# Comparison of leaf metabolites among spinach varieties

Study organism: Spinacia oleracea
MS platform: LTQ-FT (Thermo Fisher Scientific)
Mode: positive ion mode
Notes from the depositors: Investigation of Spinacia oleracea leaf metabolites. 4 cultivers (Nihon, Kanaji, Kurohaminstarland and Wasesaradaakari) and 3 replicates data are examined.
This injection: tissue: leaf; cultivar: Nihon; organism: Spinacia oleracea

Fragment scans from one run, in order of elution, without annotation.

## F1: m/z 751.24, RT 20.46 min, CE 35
	229.09 | 11
	249.31 | 7
	291.11 | 11
	311.20 | 35
	323.24 | 71
	325.21 | 51
	331.21 | 7
	339.23 | 8
	341.21 | 12
	345.35 | 9
	346.99 | 12
	349.18 | 7
	353.02 | 7
	365.12 | 9
	401.16 | 26
	417.43 | 8
	419.07 | 13
	431.12 | 6
	432.93 | 5
	449.09 | 7
	455.39 | 5
	486.94 | 6
	504.99 | 14
	522.21 | 11
	523.28 | 34
	535.25 | 13
	541.13 | 36
	553.39 | 13
	558.02 | 16
	559.04 | 100
	575.46 | 8
	581.04 | 6
	589.31 | 13
	651.69 | 9
	726.69 | 14
	733.16 | 48

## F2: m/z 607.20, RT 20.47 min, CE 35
	363.31 | 8
	395.25 | 100
	396.34 | 4

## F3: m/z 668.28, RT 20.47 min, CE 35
	191.13 | 44
	209.19 | 50
	224.76 | 5
	227.26 | 5
	230.91 | 20
	248.94 | 15
	273.18 | 5
	302.84 | 16
	370.86 | 10
	388.93 | 32
	406.43 | 21
	407.12 | 43
	421.12 | 12
	424.37 | 30
	425.03 | 12
	434.23 | 7
	438.82 | 20
	443.26 | 6
	444.17 | 5
	456.85 | 23
	474.15 | 13
	475.23 | 6
	506.07 | 6
	508.58 | 6
	509.28 | 10
	510.32 | 7
	538.06 | 8
	583.27 | 5
	596.95 | 6
	610.37 | 6
	615.05 | 23
	622.13 | 7
	632.23 | 15
	633.02 | 100
	649.48 | 17
	650.29 | 81

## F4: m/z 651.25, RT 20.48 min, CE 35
	209.19 | 8
	327.11 | 7
	355.08 | 5
	381.60 | 5
	389.34 | 6
	399.17 | 7
	407.04 | 27
	413.39 | 5
	424.78 | 14
	425.45 | 17
	427.44 | 9
	431.24 | 15
	443.31 | 10
	457.18 | 100
	475.08 | 40
	484.42 | 8
	486.29 | 5
	489.14 | 26
	497.29 | 8
	502.07 | 12
	503.05 | 27
	519.52 | 10
	536.37 | 6
	563.09 | 11
	575.11 | 9
	591.19 | 10
	593.22 | 5
	597.37 | 14
	604.72 | 6
	605.62 | 5
	607.48 | 9
	619.07 | 81
	626.48 | 21
	633.08 | 66
	633.75 | 15
	642.81 | 15

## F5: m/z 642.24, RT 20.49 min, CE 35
	191.08 | 8
	292.35 | 9
	302.11 | 9
	340.95 | 13
	353.95 | 10
	365.18 | 10
	370.24 | 11
	378.89 | 21
	396.69 | 11
	429.27 | 19
	430.35 | 57
	436.22 | 16
	449.17 | 12
	461.24 | 8
	465.27 | 8
	466.32 | 28
	474.09 | 9
	480.21 | 30
	503.07 | 13
	521.15 | 23
	545.31 | 10
	553.13 | 18
	558.11 | 20
	558.90 | 46
	561.20 | 25
	565.23 | 9
	580.05 | 10
	589.11 | 18
	597.85 | 17
	604.61 | 15
	606.04 | 9
	606.67 | 49
	607.62 | 12
	610.27 | 11
	614.37 | 67
	624.31 | 100

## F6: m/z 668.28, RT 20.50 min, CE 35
	191.09 | 15
	209.21 | 28
	230.98 | 18
	249.10 | 11
	284.91 | 4
	302.87 | 7
	353.02 | 7
	389.03 | 29
	403.10 | 4
	406.31 | 4
	407.02 | 21
	421.21 | 8
	424.19 | 7
	424.92 | 23
	438.94 | 19
	457.14 | 17
	474.20 | 5
	614.89 | 10
	631.83 | 8
	633.00 | 100
	649.58 | 6
	650.21 | 40

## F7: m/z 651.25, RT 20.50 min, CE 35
	194.13 | 12
	227.12 | 8
	331.26 | 8
	373.22 | 17
	374.94 | 6
	381.12 | 17
	389.19 | 10
	399.13 | 10
	401.26 | 5
	424.79 | 11
	425.44 | 6
	430.89 | 6
	437.38 | 5
	439.30 | 26
	443.26 | 14
	445.20 | 7
	456.51 | 32
	457.23 | 100
	458.11 | 7
	470.87 | 8
	474.80 | 30
	475.48 | 6
	488.94 | 12
	536.23 | 9
	553.22 | 8
	569.72 | 6
	571.15 | 7
	574.95 | 36
	600.94 | 11
	615.25 | 14
	618.20 | 7
	619.11 | 86
	632.48 | 10
	633.42 | 33
	637.66 | 37
	639.99 | 7

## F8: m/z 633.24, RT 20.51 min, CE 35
	191.31 | 6
	209.27 | 100
	457.16 | 5
	615.00 | 10

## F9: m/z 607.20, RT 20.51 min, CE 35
	363.22 | 8
	395.23 | 100

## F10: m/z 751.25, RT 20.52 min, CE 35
	231.38 | 19
	261.31 | 32
	311.40 | 18
	323.07 | 38
	325.14 | 52
	327.39 | 31
	348.93 | 12
	365.38 | 47
	378.86 | 14
	389.34 | 12
	398.98 | 32
	418.97 | 17
	425.32 | 43
	455.14 | 24
	483.02 | 21
	517.47 | 23
	541.09 | 49
	559.04 | 76
	561.10 | 16
	562.92 | 19
	575.26 | 28
	584.86 | 17
	588.93 | 16
	601.80 | 21
	603.17 | 29
	619.10 | 15
	620.08 | 13
	625.47 | 30
	634.96 | 18
	647.19 | 72
	653.09 | 15
	670.52 | 13
	691.18 | 17
	707.00 | 33
	732.99 | 100
	735.04 | 52

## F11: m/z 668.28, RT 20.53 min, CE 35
	191.13 | 22
	209.11 | 27
	212.94 | 5
	227.05 | 9
	231.08 | 22
	248.90 | 17
	260.93 | 5
	302.99 | 5
	370.94 | 7
	389.05 | 35
	406.43 | 12
	407.08 | 24
	421.18 | 11
	424.75 | 30
	438.39 | 5
	439.03 | 24
	456.88 | 28
	473.98 | 5
	492.21 | 9
	614.74 | 15
	631.43 | 6
	632.41 | 33
	633.03 | 100
	637.13 | 5
	650.21 | 50

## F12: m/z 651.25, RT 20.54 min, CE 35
	191.19 | 8
	192.08 | 5
	209.14 | 6
	281.34 | 8
	297.32 | 6
	327.41 | 6
	333.23 | 6
	379.23 | 6
	387.20 | 8
	398.99 | 5
	402.94 | 11
	407.08 | 6
	421.13 | 5
	425.10 | 13
	439.30 | 9
	441.42 | 8
	456.53 | 22
	457.17 | 64
	461.32 | 6
	472.95 | 7
	475.36 | 39
	486.13 | 21
	487.04 | 7
	489.14 | 12
	502.96 | 26
	527.22 | 8
	570.37 | 11
	583.32 | 13
	589.33 | 5
	601.07 | 6
	605.28 | 8
	606.63 | 10
	614.60 | 8
	619.24 | 100
	632.44 | 21
	633.31 | 65

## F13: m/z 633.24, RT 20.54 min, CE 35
	191.11 | 13
	209.22 | 100
	371.10 | 4
	456.95 | 8
	572.81 | 5
	597.31 | 5
	615.22 | 6

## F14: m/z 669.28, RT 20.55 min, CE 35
	191.14 | 19
	192.20 | 17
	209.19 | 18
	210.22 | 14
	227.22 | 8
	231.15 | 18
	232.14 | 8
	241.84 | 7
	302.92 | 11
	331.26 | 10
	371.22 | 9
	386.22 | 13
	390.00 | 22
	406.88 | 16
	407.90 | 27
	418.89 | 7
	424.58 | 20
	425.62 | 11
	427.39 | 8
	438.89 | 8
	474.14 | 13
	475.14 | 14
	487.66 | 7
	493.32 | 11
	507.18 | 100
	520.72 | 12
	537.27 | 7
	582.37 | 7
	587.59 | 9
	603.13 | 12
	624.68 | 7
	633.73 | 35
	634.37 | 35
	638.31 | 7
	651.06 | 89
	654.10 | 15

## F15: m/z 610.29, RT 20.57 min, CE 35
	195.15 | 17
	196.19 | 8
	236.17 | 7
	365.31 | 8
	366.20 | 14
	368.23 | 8
	369.23 | 7
	397.25 | 62
	398.24 | 95
	436.17 | 9
	437.13 | 15
	448.21 | 63
	449.22 | 100
	577.79 | 18
	578.42 | 29
	593.33 | 5

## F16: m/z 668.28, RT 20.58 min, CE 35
	191.20 | 26
	209.22 | 33
	226.93 | 4
	230.91 | 18
	248.90 | 4
	273.23 | 8
	276.94 | 6
	285.04 | 6
	297.35 | 5
	307.98 | 6
	327.47 | 9
	353.43 | 14
	389.03 | 34
	396.24 | 7
	405.89 | 4
	406.89 | 36
	421.07 | 9
	424.77 | 38
	439.22 | 15
	456.77 | 7
	474.16 | 4
	475.14 | 14
	491.12 | 4
	492.47 | 9
	506.46 | 7
	513.90 | 8
	535.57 | 11
	579.57 | 7
	606.09 | 6
	607.18 | 6
	615.04 | 19
	631.84 | 15
	633.03 | 100
	649.63 | 8
	650.32 | 77

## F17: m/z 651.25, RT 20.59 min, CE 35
	208.91 | 20
	231.23 | 9
	326.09 | 10
	330.90 | 14
	333.45 | 9
	399.37 | 12
	407.05 | 11
	423.37 | 10
	438.87 | 14
	449.48 | 20
	456.55 | 13
	457.23 | 94
	463.12 | 12
	475.32 | 22
	502.51 | 9
	504.86 | 14
	513.47 | 11
	524.97 | 8
	527.16 | 15
	541.01 | 8
	546.49 | 9
	554.01 | 17
	558.26 | 18
	560.40 | 11
	562.42 | 16
	563.17 | 16
	585.13 | 56
	585.77 | 10
	597.23 | 14
	605.42 | 26
	607.10 | 43
	612.33 | 28
	615.42 | 30
	619.27 | 13
	630.04 | 18
	633.13 | 100

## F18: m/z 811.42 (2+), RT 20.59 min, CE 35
	665.85 | 5
	666.60 | 16
	680.26 | 55
	680.97 | 22
	722.91 | 23
	728.19 | 8
	736.81 | 100
	737.57 | 25
	788.50 | 21
	793.54 | 8
	1065.49 | 5
	1066.52 | 6
	1067.60 | 5
	1164.48 | 9
	1165.45 | 19
	1166.52 | 7
	1221.67 | 4
	1222.53 | 8

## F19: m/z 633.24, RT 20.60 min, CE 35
	197.14 | 7
	209.20 | 100
	282.82 | 5
	301.07 | 5
	309.23 | 5
	363.27 | 5
	369.15 | 8
	378.93 | 10
	389.03 | 8
	394.72 | 5
	396.51 | 7
	397.22 | 7
	423.29 | 5
	443.22 | 5
	461.02 | 22
	466.80 | 5
	470.12 | 5
	479.22 | 10
	481.23 | 5
	483.67 | 8
	500.13 | 10
	501.09 | 17
	531.53 | 9
	532.31 | 9
	543.10 | 15
	545.07 | 9
	551.80 | 7
	570.43 | 7
	577.25 | 10
	589.34 | 6
	601.04 | 10
	614.83 | 23
	616.69 | 6

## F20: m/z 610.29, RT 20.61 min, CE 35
	195.12 | 16
	196.15 | 5
	236.13 | 11
	365.27 | 7
	366.24 | 11
	368.17 | 11
	369.16 | 10
	397.24 | 61
	398.22 | 98
	435.23 | 4
	436.20 | 9
	437.28 | 13
	448.22 | 70
	449.22 | 100
	577.39 | 7
	578.23 | 32
	592.19 | 4
	593.15 | 5

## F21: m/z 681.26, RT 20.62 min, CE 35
	250.00 | 8
	260.33 | 10
	316.39 | 12
	347.21 | 15
	363.06 | 7
	371.91 | 13
	373.22 | 14
	374.14 | 6
	439.29 | 8
	493.95 | 6
	497.53 | 9
	510.29 | 7
	515.24 | 7
	533.71 | 18
	536.41 | 13
	560.57 | 12
	562.95 | 7
	569.36 | 11
	573.38 | 13
	591.27 | 7
	599.20 | 12
	603.33 | 23
	605.68 | 26
	607.30 | 6
	608.99 | 36
	614.49 | 6
	619.55 | 8
	622.60 | 7
	633.27 | 9
	635.36 | 34
	637.11 | 18
	651.27 | 45
	663.14 | 100
	666.38 | 41
	667.32 | 31
	669.63 | 8

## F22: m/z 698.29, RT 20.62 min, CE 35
	233.34 | 8
	250.41 | 8
	251.18 | 8
	255.30 | 4
	307.08 | 4
	325.13 | 25
	338.33 | 4
	342.79 | 30
	365.19 | 7
	403.49 | 4
	464.23 | 4
	482.59 | 8
	483.24 | 7
	499.38 | 5
	501.03 | 44
	518.21 | 39
	518.86 | 100
	558.06 | 5
	565.36 | 7
	566.35 | 16
	613.62 | 4
	662.33 | 10
	663.23 | 7
	668.41 | 5
	680.35 | 27
	683.37 | 4

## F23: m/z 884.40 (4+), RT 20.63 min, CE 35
	839.56 | 17
	844.54 | 22
	845.41 | 22
	848.96 | 24
	849.79 | 18
	852.26 | 29
	856.43 | 38
	866.11 | 42
	869.15 | 28
	1060.29 | 19
	1063.52 | 18
	1071.81 | 47
	1081.62 | 16
	1082.73 | 17
	1086.04 | 19
	1086.98 | 32
	1089.72 | 24
	1091.74 | 42
	1094.88 | 16
	1095.77 | 17
	1098.87 | 27
	1101.61 | 16
	1109.36 | 19
	1118.62 | 17
	1121.59 | 30
	1124.02 | 18
	1124.75 | 20
	1128.42 | 31
	1130.49 | 100
	1131.27 | 48
	1135.82 | 37
	1136.68 | 26
	1137.31 | 21
	1141.62 | 30
	1142.26 | 23
	1146.94 | 44

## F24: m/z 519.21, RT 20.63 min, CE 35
	205.28 | 5
	209.16 | 5
	215.06 | 5
	233.07 | 9
	251.13 | 24
	307.10 | 9
	325.18 | 56
	343.13 | 100
	367.22 | 10
	465.12 | 7
	476.41 | 5
	483.17 | 25
	501.18 | 42

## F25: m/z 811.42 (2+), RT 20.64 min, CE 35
	666.24 | 17
	667.17 | 5
	680.28 | 56
	680.92 | 20
	722.97 | 21
	728.05 | 7
	736.74 | 100
	737.46 | 43
	788.49 | 32
	793.58 | 8
	995.37 | 10
	1065.55 | 7
	1066.57 | 8
	1164.71 | 12
	1165.53 | 21
	1221.61 | 6
	1222.47 | 11

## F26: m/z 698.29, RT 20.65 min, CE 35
	216.84 | 6
	292.86 | 4
	325.15 | 24
	342.79 | 47
	343.46 | 5
	413.02 | 4
	431.43 | 5
	468.92 | 4
	483.04 | 16
	501.04 | 60
	518.19 | 60
	518.80 | 100
	543.45 | 12
	680.19 | 26
	683.64 | 5

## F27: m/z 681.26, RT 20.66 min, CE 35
	273.66 | 5
	348.07 | 9
	372.92 | 16
	373.96 | 5
	380.13 | 7
	412.74 | 6
	415.25 | 8
	428.38 | 5
	448.78 | 17
	471.18 | 18
	546.78 | 8
	549.54 | 14
	552.20 | 5
	562.51 | 5
	576.02 | 9
	580.84 | 8
	609.16 | 10
	619.25 | 16
	625.48 | 12
	644.87 | 6
	658.65 | 33
	663.25 | 100
	666.79 | 26

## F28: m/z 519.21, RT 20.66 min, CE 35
	205.28 | 6
	214.98 | 4
	233.14 | 9
	251.14 | 22
	269.05 | 4
	307.08 | 7
	325.19 | 47
	343.17 | 100
	344.20 | 7
	367.23 | 10
	453.58 | 6
	483.08 | 7
	501.19 | 40

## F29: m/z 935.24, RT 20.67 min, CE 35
	357.23 | 25
	375.39 | 10
	420.20 | 27
	636.82 | 40
	773.59 | 66
	846.71 | 68
	890.83 | 22
	917.23 | 18
	921.96 | 100

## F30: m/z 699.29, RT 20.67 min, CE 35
	234.28 | 12
	252.06 | 22
	260.82 | 7
	310.03 | 7
	325.46 | 21
	326.19 | 24
	341.93 | 6
	343.03 | 73
	344.08 | 20
	361.01 | 9
	368.17 | 13
	396.17 | 15
	404.36 | 7
	427.31 | 29
	462.24 | 12
	479.13 | 10
	483.14 | 13
	495.21 | 7
	500.98 | 20
	502.09 | 28
	506.00 | 6
	519.06 | 100
	519.82 | 76
	527.20 | 17
	529.43 | 21
	530.31 | 7
	537.40 | 19
	540.15 | 9
	568.52 | 6
	593.05 | 17
	595.29 | 6
	610.73 | 14
	611.93 | 7
	644.99 | 6
	664.45 | 8
	681.07 | 22

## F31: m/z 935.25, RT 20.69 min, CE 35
	286.08 | 10
	298.79 | 40
	332.84 | 26
	358.22 | 14
	375.05 | 16
	421.50 | 44
	495.16 | 27
	505.11 | 28
	567.64 | 25
	574.95 | 11
	827.38 | 9
	866.61 | 38
	895.86 | 100

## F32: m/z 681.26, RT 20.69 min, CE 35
	219.19 | 6
	308.40 | 18
	345.38 | 12
	352.05 | 6
	365.29 | 19
	372.40 | 12
	396.24 | 18
	417.03 | 13
	433.31 | 60
	453.98 | 16
	472.24 | 20
	485.38 | 20
	501.04 | 7
	504.74 | 19
	514.90 | 21
	525.62 | 56
	548.99 | 11
	557.64 | 47
	560.37 | 8
	567.41 | 6
	593.07 | 48
	595.48 | 30
	612.37 | 37
	619.22 | 41
	621.37 | 29
	624.14 | 25
	625.14 | 18
	637.54 | 51
	642.76 | 25
	647.04 | 9
	649.26 | 35
	653.20 | 29
	653.86 | 51
	662.28 | 39
	663.26 | 100
	670.61 | 81

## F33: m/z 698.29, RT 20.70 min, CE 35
	205.27 | 4
	233.21 | 5
	251.01 | 8
	325.19 | 28
	342.92 | 28
	409.34 | 5
	483.25 | 10
	500.90 | 37
	501.50 | 13
	502.33 | 4
	518.22 | 50
	518.93 | 100
	524.49 | 4
	680.33 | 12
	681.14 | 5

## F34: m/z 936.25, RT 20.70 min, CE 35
	302.90 | 9
	318.05 | 19
	333.13 | 12
	356.99 | 38
	375.23 | 49
	376.11 | 15
	562.54 | 11
	613.52 | 28
	723.27 | 43
	782.98 | 100
	872.18 | 16
	878.45 | 25
	892.40 | 8

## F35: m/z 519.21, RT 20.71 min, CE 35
	205.19 | 7
	209.30 | 7
	215.21 | 4
	233.11 | 12
	235.32 | 5
	251.19 | 27
	269.18 | 4
	307.17 | 11
	325.12 | 60
	343.20 | 100
	344.19 | 7
	367.23 | 9
	404.74 | 8
	437.88 | 16
	467.20 | 5
	483.23 | 17
	501.06 | 79

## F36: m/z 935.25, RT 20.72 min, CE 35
	333.00 | 15
	344.95 | 17
	411.35 | 11
	451.26 | 9
	465.25 | 77
	474.99 | 21
	530.23 | 10
	548.23 | 9
	562.21 | 29
	567.61 | 19
	674.43 | 20
	711.74 | 18
	715.24 | 32
	731.00 | 22
	760.29 | 6
	776.81 | 34
	803.52 | 17
	818.59 | 30
	889.62 | 100
	919.90 | 22

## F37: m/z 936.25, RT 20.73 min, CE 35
	309.73 | 21
	333.84 | 20
	346.09 | 19
	375.36 | 9
	465.18 | 24
	466.38 | 8
	472.19 | 15
	476.27 | 5
	477.21 | 24
	518.84 | 28
	614.29 | 9
	627.95 | 13
	695.06 | 13
	729.84 | 21
	737.73 | 9
	759.22 | 37
	797.86 | 24
	848.96 | 16
	899.65 | 22
	904.05 | 11
	918.02 | 100
	920.71 | 15
	922.67 | 13
	933.43 | 35

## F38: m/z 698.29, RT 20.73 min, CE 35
	233.21 | 5
	324.64 | 5
	325.24 | 17
	343.10 | 39
	409.40 | 4
	426.97 | 6
	437.57 | 4
	461.14 | 5
	482.76 | 8
	500.46 | 12
	501.18 | 57
	518.42 | 100
	519.06 | 46
	662.32 | 4
	663.29 | 4
	680.17 | 12

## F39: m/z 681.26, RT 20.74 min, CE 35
	212.95 | 15
	231.35 | 23
	257.33 | 5
	299.21 | 8
	308.51 | 30
	333.83 | 6
	356.00 | 5
	372.80 | 11
	374.29 | 8
	386.42 | 10
	421.22 | 10
	428.33 | 14
	431.29 | 5
	433.39 | 41
	434.51 | 18
	442.45 | 7
	449.30 | 19
	477.32 | 10
	479.07 | 21
	487.38 | 100
	494.97 | 26
	512.21 | 11
	515.18 | 21
	519.08 | 28
	576.29 | 5
	591.13 | 12
	600.06 | 6
	607.18 | 14
	637.13 | 14
	649.18 | 14
	658.27 | 10
	659.15 | 29
	663.42 | 10
	665.04 | 17
	666.29 | 9
	667.53 | 13

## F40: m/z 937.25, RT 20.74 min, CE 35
	310.20 | 14
	376.16 | 16
	437.29 | 9
	464.73 | 45
	538.24 | 47
	596.22 | 79
	599.18 | 38
	613.06 | 20
	740.19 | 21
	748.39 | 31
	779.56 | 33
	808.29 | 32
	881.30 | 6
	919.11 | 100
